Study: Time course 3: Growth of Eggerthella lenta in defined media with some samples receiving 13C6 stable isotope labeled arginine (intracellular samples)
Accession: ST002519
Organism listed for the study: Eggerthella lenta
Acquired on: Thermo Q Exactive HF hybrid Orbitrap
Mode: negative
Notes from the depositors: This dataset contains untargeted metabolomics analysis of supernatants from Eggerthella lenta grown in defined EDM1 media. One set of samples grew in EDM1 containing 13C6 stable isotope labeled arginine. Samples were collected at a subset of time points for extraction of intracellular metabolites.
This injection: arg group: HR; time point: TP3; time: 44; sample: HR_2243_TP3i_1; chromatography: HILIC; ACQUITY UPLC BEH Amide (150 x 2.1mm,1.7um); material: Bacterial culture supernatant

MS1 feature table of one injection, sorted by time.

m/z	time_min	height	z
157.012	3.98	2.4e4	-
174.002	3.98	1.9e4	-
221.843	4.00	4.2e4	-
327.859	4.00	1.5e4	-
144.959	4.00	1.4e4	-
186.864	4.01	1.5e4	-
223.909	4.01	1.4e4	-
219.846	4.04	6.7e4	-
317.830	4.04	5.6e4	1
217.866	4.04	3.1e4	-
447.135	4.04	2.6e4	-
213.890	4.04	2.0e4	-
89.009	4.04	1.7e4	-
172.947	4.04	1.5e4	-
231.866	4.04	1.4e4	-
164.836	4.05	9.5e4	-
171.947	4.05	8.8e4	-
261.893	4.05	4.3e4	-
197.963	4.05	3.9e4	-
224.827	4.05	3.0e4	-
299.866	4.05	3.0e4	-
297.869	4.05	2.7e4	-
178.920	4.05	2.5e4	-
125.873	4.05	2.0e4	-
112.990	4.05	1.5e4	-
357.881	4.05	1.5e4	-
140.986	4.06	2.2e5	-
195.811	4.06	8.0e4	-
254.016	4.06	5.2e4	-
113.008	4.06	3.7e4	-
160.044	4.06	3.4e4	-
256.822	4.06	2.7e4	-
226.997	4.06	2.3e4	-
326.037	4.06	2.2e4	-
229.953	4.06	1.7e4	-
205.940	4.06	1.5e4	-
113.926	4.07	3.1e4	-
238.858	4.07	1.9e4	-
325.185	4.08	3.6e4	-
339.200	4.08	1.7e4	-
213.879	4.08	1.5e4	-
175.981	4.08	1.4e4	-
80.917	4.10	1.9e5	-
178.815	4.10	1.5e5	-
180.813	4.10	7.0e4	-
311.169	4.10	2.7e4	-
212.017	4.10	1.5e4	-
176.817	4.11	9.4e4	-
182.811	4.11	1.5e4	-
100.934	4.12	2.2e5	-
208.787	4.12	1.6e5	-
241.758	4.12	1.6e5	-
243.755	4.12	9.7e4	-
130.051	4.12	9.5e4	-
299.919	4.12	9.3e4	-
239.761	4.12	8.0e4	-
359.783	4.12	3.6e4	-
210.784	4.12	3.0e4	-
245.753	4.12	2.5e4	-
284.806	4.12	2.3e4	-
268.777	4.12	2.2e4	-
343.816	4.12	2.1e4	-
257.734	4.12	1.9e4	-
259.732	4.12	1.9e4	-
328.789	4.12	1.8e4	-
333.839	4.12	1.8e4	-
341.819	4.12	1.8e4	-
297.776	4.12	1.6e4	-
266.780	4.12	1.4e4	-
163.897	4.14	7.4e4	-
165.895	4.14	6.8e4	-
361.781	4.14	4.9e4	-
214.821	4.14	3.4e4	-
263.795	4.14	2.5e4	-
379.786	4.14	2.3e4	-
202.796	4.14	1.8e4	-
363.778	4.14	1.7e4	-
326.791	4.14	1.6e4	-
145.070	4.14	1.4e4	-
249.789	4.15	4.0e4	-
383.788	4.15	2.3e4	-
305.842	4.15	2.2e4	-
313.796	4.15	2.2e4	-
326.758	4.15	2.1e4	-
291.700	4.15	1.7e4	-
91.030	4.15	1.4e4	-
283.710	4.16	1.6e5	-
124.924	4.16	7.9e4	-
251.787	4.16	5.4e4	-
80.930	4.16	4.2e4	-
80.903	4.16	3.2e4	-
259.837	4.16	2.8e4	-
257.839	4.16	2.2e4	-
91.000	4.16	1.9e4	-
303.681	4.17	6.3e4	-
419.707	4.17	1.6e4	-
209.845	4.19	4.1e4	-
149.075	4.20	2.8e4	-
241.767	4.20	1.9e4	-
197.818	4.20	1.5e4	-
